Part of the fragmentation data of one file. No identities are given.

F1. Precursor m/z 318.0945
**major (above 50% of base peak)** 266.0897
**minor (below 15%)** 268.0945 267.0935
